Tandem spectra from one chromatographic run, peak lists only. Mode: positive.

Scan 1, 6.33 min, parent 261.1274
m/e  int
82.947  7
147.115  8
149.100  9
208.099  10
246.985  11
250.935  8
259.130  5
261.130  100

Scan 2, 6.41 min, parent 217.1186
m/e  int
109.105  56
133.929  100
148.964  62
174.991  100
186.068  95
189.044  59
191.017  59

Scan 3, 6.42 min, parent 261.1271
m/e  int
77.005  44
80.950  100
136.952  59
163.073  54
165.020  71
178.944  61
183.138  83
217.121  44
219.122  93
238.016  59
251.176  83
259.023  49

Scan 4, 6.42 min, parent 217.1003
m/e  int
131.002  95
134.970  73
174.900  100

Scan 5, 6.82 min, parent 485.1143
m/e  int
216.911  6
227.052  9
311.258  6
318.112  7
359.239  5
368.994  6
389.120  5
425.958  6
446.953  6
457.990  6
467.957  6
485.111  100

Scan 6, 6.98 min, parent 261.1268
m/e  int
139.057  69
186.983  78
198.101  100
199.024  78

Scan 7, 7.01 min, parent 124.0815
m/e  int
83.064  57
95.086  71
96.053  100

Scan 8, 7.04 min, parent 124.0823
m/e  int
94.042  100

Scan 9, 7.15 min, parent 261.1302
m/e  int
131.058  11
201.011  7
261.132  100

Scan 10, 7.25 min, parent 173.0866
m/e  int
152.978  56
167.950  100

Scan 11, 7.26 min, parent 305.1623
m/e  int
132.961  7
137.132  7
184.113  9
249.070  5
305.159  100

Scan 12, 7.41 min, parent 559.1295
m/e  int
84.052  6
138.905  8
189.047  5
209.035  6
227.019  8
259.145  7
295.991  7
301.215  5
311.152  8
327.996  7
374.107  11
375.077  6
384.196  5
399.242  6
416.997  7
481.342  6
495.089  6
497.030  6
521.128  6
525.948  7
559.126  100

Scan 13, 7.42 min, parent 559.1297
m/e  int
117.971  3
155.077  3
223.065  4
225.039  4
227.042  2
231.059  3
247.907  3
257.147  3
267.000  3
298.074  5
300.061  4
301.059  3
302.054  3
324.893  3
356.072  5
357.080  3
373.093  3
374.098  6
426.185  4
472.402  3
501.321  3
559.132  100

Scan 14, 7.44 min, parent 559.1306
m/e  int
93.051  3
139.079  4
153.057  5
188.070  3
213.031  3
223.069  3
225.057  6
226.983  3
227.041  4
299.093  2
302.056  3
347.140  3
355.069  4
355.133  3
372.061  4
373.100  8
425.003  2
485.204  2
557.257  3
559.136  100

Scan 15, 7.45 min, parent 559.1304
m/e  int
223.068  8
224.073  5
300.057  5
301.053  5
309.134  4
339.279  4
344.987  6
352.155  5
373.075  6
384.214  4
387.042  5
419.250  4
447.139  4
451.005  5
486.249  4
497.280  5
546.868  5
559.132  100

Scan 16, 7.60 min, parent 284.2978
m/e  int
82.945  82
88.073  71
89.060  79
139.111  100
247.238  68
265.092  71
265.224  68
274.088  93

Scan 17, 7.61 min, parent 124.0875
m/e  int
123.071  3
123.091  13
123.962  6
124.086  100

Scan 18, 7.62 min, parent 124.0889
m/e  int
111.031  3
124.086  100

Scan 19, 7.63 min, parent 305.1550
m/e  int
243.010  6
305.155  100

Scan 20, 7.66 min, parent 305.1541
m/e  int
80.946  6
202.882  6
275.061  9
284.939  6
298.802  5
305.157  100

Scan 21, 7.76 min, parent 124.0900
m/e  int
83.060  5
97.059  6
124.086  100

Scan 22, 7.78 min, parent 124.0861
m/e  int
83.057  5
108.065  4
116.971  4
124.087  100

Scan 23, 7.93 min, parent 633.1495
m/e  int
225.045  7
227.039  4
250.145  6
281.831  5
285.005  6
286.010  8
349.201  5
355.073  7
357.073  5
358.061  7
359.064  6
373.100  15
385.290  10
431.078  5
448.106  5
453.001  5
466.195  6
483.340  5
597.070  5
625.797  6
631.354  5
633.149  100

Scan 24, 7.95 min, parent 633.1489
m/e  int
106.967  4
173.080  2
189.113  4
203.054  5
223.060  3
225.060  9
229.026  2
285.019  2
301.055  5
356.061  2
371.102  3
373.100  7
375.098  3
377.884  3
467.099  2
572.829  2
577.313  3
582.534  2
613.435  3
614.993  2
629.089  3
633.152  100

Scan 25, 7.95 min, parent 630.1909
m/e  int
223.064  25
225.044  12
228.058  9
237.113  12
266.999  21
268.963  8
281.038  9
283.029  9
285.013  8
298.085  10
299.063  19
300.040  9
324.988  11
355.066  29
357.073  14
371.100  100
372.099  25
385.231  12
445.133  21
627.073  13
628.191  9
628.426  9

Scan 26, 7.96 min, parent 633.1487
m/e  int
203.048  2
211.012  4
223.059  3
224.066  8
225.055  4
227.045  2
234.959  3
248.986  3
284.810  2
296.089  3
301.060  5
355.072  4
357.071  4
371.103  5
372.101  9
373.106  12
374.104  4
447.125  6
474.773  3
494.255  3
554.926  2
633.147  100

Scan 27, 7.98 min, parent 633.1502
m/e  int
85.102  3
131.082  4
211.030  3
224.050  3
245.044  4
246.035  4
284.996  5
287.016  5
290.898  4
302.053  4
323.216  3
339.251  3
355.066  4
360.079  3
372.102  8
373.097  11
429.094  3
447.109  3
467.038  3
555.087  4
613.337  3
633.153  100

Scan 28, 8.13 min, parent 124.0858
m/e  int
83.063  6
84.030  2
124.086  100

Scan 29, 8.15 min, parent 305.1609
m/e  int
184.892  4
225.144  5
262.831  7
289.139  6
303.116  5
305.159  100

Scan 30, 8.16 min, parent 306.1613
m/e  int
80.948  44
138.904  47
245.150  29
306.161  100

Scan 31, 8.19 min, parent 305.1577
m/e  int
162.915  5
262.812  4
262.843  4
284.891  4
305.158  100

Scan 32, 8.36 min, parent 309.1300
m/e  int
80.022  7
82.947  5
123.042  9
136.102  4
143.075  5
155.105  6
163.003  7
165.153  7
191.120  5
196.076  6
199.105  6
218.868  5
227.132  9
253.106  7
269.293  5
272.871  8
291.198  9
292.266  5
304.871  5
307.155  65
307.196  13
309.132  100

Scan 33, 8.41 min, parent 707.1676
m/e  int
150.135  3
166.128  3
208.924  3
223.063  12
224.068  3
244.845  4
284.818  4
303.017  3
321.253  3
341.009  5
356.066  5
361.028  4
369.766  4
371.089  3
372.111  9
373.071  4
374.967  3
431.085  4
596.006  3
629.589  3
644.043  5
707.167  100

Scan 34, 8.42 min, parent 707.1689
m/e  int
184.075  4
190.901  6
193.086  3
220.911  4
224.065  5
225.041  5
268.020  4
287.004  4
297.083  7
298.089  4
299.058  6
352.944  4
356.071  5
364.043  5
368.944  5
372.104  8
373.090  3
416.036  3
445.111  4
446.138  5
447.114  4
707.167  100

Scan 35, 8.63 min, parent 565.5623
m/e  int
117.093  10
123.117  9
171.041  6
177.061  11
188.908  6
226.946  6
242.850  6
281.302  19
282.279  53
285.280  6
295.097  6
299.279  11
300.309  12
309.329  25
310.310  100
311.310  9
312.287  6
360.031  6
451.950  6
528.988  5
563.379  5
565.565  86

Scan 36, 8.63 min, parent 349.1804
m/e  int
121.026  4
125.062  7
141.165  6
198.078  5
229.109  4
233.151  5
277.929  5
347.209  9
349.182  100

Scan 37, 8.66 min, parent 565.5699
m/e  int
123.054  5
191.175  8
203.055  6
246.237  4
281.258  7
282.281  90
283.270  4
283.289  5
284.296  5
299.106  6
299.304  13
300.302  7
304.821  5
309.330  21
310.311  62
311.313  18
327.359  6
328.325  8
331.242  5
416.914  6
419.788  6
565.567  100

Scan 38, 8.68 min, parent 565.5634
m/e  int
80.941  5
163.073  5
185.113  8
226.120  7
231.045  10
281.212  6
281.295  11
282.278  65
283.280  10
284.308  5
299.307  27
300.308  4
309.334  11
310.263  5
310.306  48
311.296  5
312.320  5
327.336  15
336.987  4
401.786  4
468.782  5
565.561  100

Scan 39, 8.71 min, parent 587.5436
m/e  int
80.947  5
125.994  7
181.956  11
184.887  5
190.101  10
267.117  7
277.008  7
282.275  6
284.164  6
293.198  6
309.218  8
346.782  6
379.248  7
400.752  5
418.769  6
419.177  6
439.214  9
526.400  6
555.042  8
585.307  5
585.443  5
587.542  100

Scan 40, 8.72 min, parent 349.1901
m/e  int
129.132  83
184.092  64
215.159  100
221.154  56
247.090  50
263.154  56
277.169  67
347.174  44

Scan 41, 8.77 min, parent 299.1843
m/e  int
115.965  5
130.087  14
153.100  6
184.899  7
275.927  7
299.182  100

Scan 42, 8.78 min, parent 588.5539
m/e  int
184.888  13
200.945  10
226.911  13
249.103  12
250.856  10
274.934  15
284.802  11
311.946  11
317.920  15
334.903  11
358.011  11
377.194  13
422.163  15
475.977  12
515.450  11
558.019  20
560.205  17
574.600  12
585.439  14
585.485  11
586.055  29
588.551  100

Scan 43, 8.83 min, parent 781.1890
m/e  int
175.134  12
179.061  5
196.959  5
204.151  5
217.107  5
235.169  6
291.218  6
300.051  6
356.071  10
371.100  6
372.101  10
373.098  12
398.729  8
431.092  5
443.305  6
449.103  5
471.782  7
568.646  5
728.990  5
739.050  8
779.574  5
781.188  100

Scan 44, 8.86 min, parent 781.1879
m/e  int
108.086  7
117.090  12
149.041  9
154.096  8
173.074  8
181.053  8
186.127  13
207.046  7
225.065  9
239.146  9
250.067  8
286.015  7
289.014  7
297.074  8
299.068  11
359.022  8
360.030  12
438.306  8
447.135  8
525.345  7
778.528  8
781.186  100

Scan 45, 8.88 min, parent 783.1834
m/e  int
123.045  11
168.059  9
175.137  8
277.128  7
279.191  6
283.150  6
284.033  11
321.199  9
355.076  8
417.310  6
427.254  7
429.085  9
433.807  6
444.702  7
455.946  6
520.154  7
550.834  7
722.611  6
745.011  6
781.183  100
781.422  7
783.184  71

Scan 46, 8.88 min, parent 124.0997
m/e  int
83.060  86
84.080  100
107.062  91

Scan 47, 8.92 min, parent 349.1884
m/e  int
98.987  71
151.087  100
201.099  87
222.083  61
244.088  97
284.898  77
347.076  84
347.169  90

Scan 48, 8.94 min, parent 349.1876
m/e  int
119.080  7
132.074  10
209.078  6
347.168  11
349.185  100

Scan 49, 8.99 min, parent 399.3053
m/e  int
84.040  5
131.082  5
137.055  4
216.022  6
229.057  5
244.936  4
261.140  4
280.985  4
282.105  5
309.962  4
333.829  5
354.134  4
355.825  4
357.796  5
368.989  8
377.999  12
387.010  10
397.133  4
397.241  6
399.308  100

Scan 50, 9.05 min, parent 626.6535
m/e  int
186.964  3
190.898  8
191.961  4
208.909  3
227.926  3
245.939  7
247.939  3
289.945  5
309.948  3
352.964  4
394.969  5
415.969  4
456.986  4
478.009  3
478.991  3
539.989  3
541.002  12
559.017  3
622.005  3
623.032  100
624.027  38
625.039  5

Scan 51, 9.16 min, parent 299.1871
m/e  int
111.119  6
133.086  3
184.883  4
186.884  3
227.018  7
234.181  6
252.887  5
253.897  3
279.232  4
297.188  4
299.184  100

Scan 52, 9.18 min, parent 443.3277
m/e  int
107.086  50
199.137  38
210.071  32
277.138  35
283.110  30
309.976  45
319.124  33
361.761  40
399.365  30
406.281  37
419.976  28
427.098  37
440.223  33
441.228  62
441.323  100

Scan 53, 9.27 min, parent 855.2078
m/e  int
190.901  12
195.149  10
223.061  15
225.044  10
238.081  10
268.992  7
281.048  10
295.152  10
299.066  10
301.067  8
305.141  8
348.211  8
355.065  10
356.066  12
357.069  12
359.063  11
372.100  17
446.125  7
447.134  8
851.588  7
852.239  13
855.201  100

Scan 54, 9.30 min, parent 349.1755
m/e  int
101.069  45
151.103  50
165.049  73
177.081  73
228.897  52
268.140  59
306.240  50
333.210  75
347.178  100

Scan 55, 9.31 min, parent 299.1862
m/e  int
169.107  5
169.971  7
181.121  5
231.067  6
233.227  6
233.918  4
239.148  7
253.187  8
259.156  6
264.118  5
265.106  4
281.155  6
297.132  6
297.200  5
297.233  8
297.309  4
299.182  100

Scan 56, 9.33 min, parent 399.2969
m/e  int
94.037  34
161.122  33
168.112  29
178.900  52
179.074  34
190.902  28
199.068  47
217.105  36
267.136  36
269.918  34
271.925  29
328.978  47
331.975  55
342.181  31
353.173  28
354.179  36
364.380  40
366.996  41
369.218  40
378.026  52
379.310  100
397.292  28

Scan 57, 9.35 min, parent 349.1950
m/e  int
85.104  100
107.086  61
180.868  75
215.131  57
331.189  79
344.075  57
347.181  96

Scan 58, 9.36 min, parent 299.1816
m/e  int
80.950  7
129.986  5
133.087  9
167.989  6
222.050  6
250.069  5
253.181  15
254.183  5
279.154  6
282.167  6
283.175  6
299.182  100

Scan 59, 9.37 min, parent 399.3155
m/e  int
117.960  100
118.966  30
173.078  43
190.899  23
191.899  22
196.133  26
231.069  32
253.110  26
264.980  45
271.966  27
334.928  24
336.990  30
347.993  24
352.798  22
357.998  27
360.231  24
368.002  57
369.233  21
377.997  93
379.001  45
387.007  49
397.433  22

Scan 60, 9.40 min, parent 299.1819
m/e  int
87.043  5
115.965  6
154.083  6
169.083  7
184.876  5
239.103  6
252.166  6
253.175  7
297.075  7
299.179  100

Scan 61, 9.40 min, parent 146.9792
m/e  int
123.965  100
133.959  35
146.978  14

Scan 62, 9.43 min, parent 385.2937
m/e  int
93.032  8
123.045  7
135.117  8
149.942  6
165.928  7
184.062  6
216.918  6
218.076  8
245.070  7
254.249  8
261.072  7
321.288  6
327.162  8
338.347  7
356.814  6
359.252  6
361.814  6
383.280  17
383.329  7
385.289  100

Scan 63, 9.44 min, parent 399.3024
m/e  int
97.062  5
110.960  5
115.966  4
116.968  4
123.043  5
154.064  4
157.955  3
168.005  4
169.034  7
173.044  3
184.894  4
205.975  4
207.102  6
254.916  5
255.937  4
259.090  4
357.996  5
374.204  4
377.006  9
397.280  4
397.331  10
399.307  100

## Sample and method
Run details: blank or medium control
